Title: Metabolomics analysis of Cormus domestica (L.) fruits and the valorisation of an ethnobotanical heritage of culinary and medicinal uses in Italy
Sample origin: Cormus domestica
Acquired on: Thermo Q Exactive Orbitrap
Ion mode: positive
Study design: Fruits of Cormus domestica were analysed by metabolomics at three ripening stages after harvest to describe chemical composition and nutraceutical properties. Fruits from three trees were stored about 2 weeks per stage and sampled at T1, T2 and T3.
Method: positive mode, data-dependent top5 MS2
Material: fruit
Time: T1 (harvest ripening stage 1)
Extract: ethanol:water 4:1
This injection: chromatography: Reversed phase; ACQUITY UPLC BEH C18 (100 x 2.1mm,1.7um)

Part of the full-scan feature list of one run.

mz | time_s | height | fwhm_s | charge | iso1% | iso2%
151.0449 | 782 | 5.3e6 | 78 | 1 | 17 | 23
134.0377 | 782 | 3.8e6 | 68 | - | - | -
161.0293 | 782 | 3.5e6 | 83 | 1 | 16 | 44
607.4694 | 782 | 3.3e6 | 4 | 1 | 38 | -
149.0059 | 782 | 2.5e6 | 16 | - | - | -
145.9541 | 782 | 1.5e6 | 5 | - | - | -
159.0156 | 782 | 1.0e6 | 16 | - | - | -
264.9542 | 782 | 6.1e5 | 9 | - | - | -
136.0041 | 782 | 5.5e5 | 14 | - | - | -
121.0526 | 782 | 5.5e5 | 44 | - | - | -
246.9436 | 782 | 4.9e6 | 9 | - | - | -
166.0612 | 782 | 2.4e6 | 80 | - | - | -
278.9699 | 782 | 2.1e6 | 8 | - | - | -
214.9172 | 782 | 1.9e6 | 8 | - | - | -
374.8586 | 782 | 1.3e6 | 15 | - | - | -
117.9819 | 782 | 1.3e6 | 25 | - | - | -
235.0850 | 782 | 1.1e6 | 13 | - | - | -
405.7695 | 782 | 1.0e6 | 3 | - | - | -
653.4655 | 782 | 8.7e5 | 3 | - | - | -
376.8554 | 782 | 8.1e5 | 13 | - | - | -
103.9779 | 782 | 5.9e5 | 6 | - | - | -
85.9629 | 782 | 5.9e5 | 17 | - | - | -
378.8543 | 782 | 5.9e5 | 8 | - | - | -
436.8289 | 782 | 5.7e5 | 3 | - | - | -
244.9008 | 783 | 2.9e6 | 60 | - | - | -
306.8713 | 783 | 2.7e6 | 14 | - | - | -
100.9581 | 783 | 2.3e6 | 5 | - | - | -
308.8683 | 783 | 2.0e6 | 10 | - | - | -
208.9396 | 783 | 1.6e6 | 15 | - | - | -
208.0111 | 783 | 1.1e6 | 14 | - | - | -
209.0330 | 783 | 1.1e6 | 13 | - | - | -
159.9900 | 783 | 1.1e6 | 15 | - | - | -
310.8671 | 783 | 9.7e5 | 13 | - | - | -
131.0014 | 783 | 9.6e5 | 18 | - | - | -
130.1225 | 783 | 7.9e5 | 31 | - | - | -
84.0806 | 783 | 6.1e5 | 12 | - | - | -
444.8429 | 783 | 5.7e5 | 18 | - | - | -
194.9798 | 783 | 5.3e5 | 11 | - | - | -
171.0625 | 783 | 5.3e5 | 132 | - | - | -
121.0170 | 784 | 7.0e6 | 17 | - | - | -
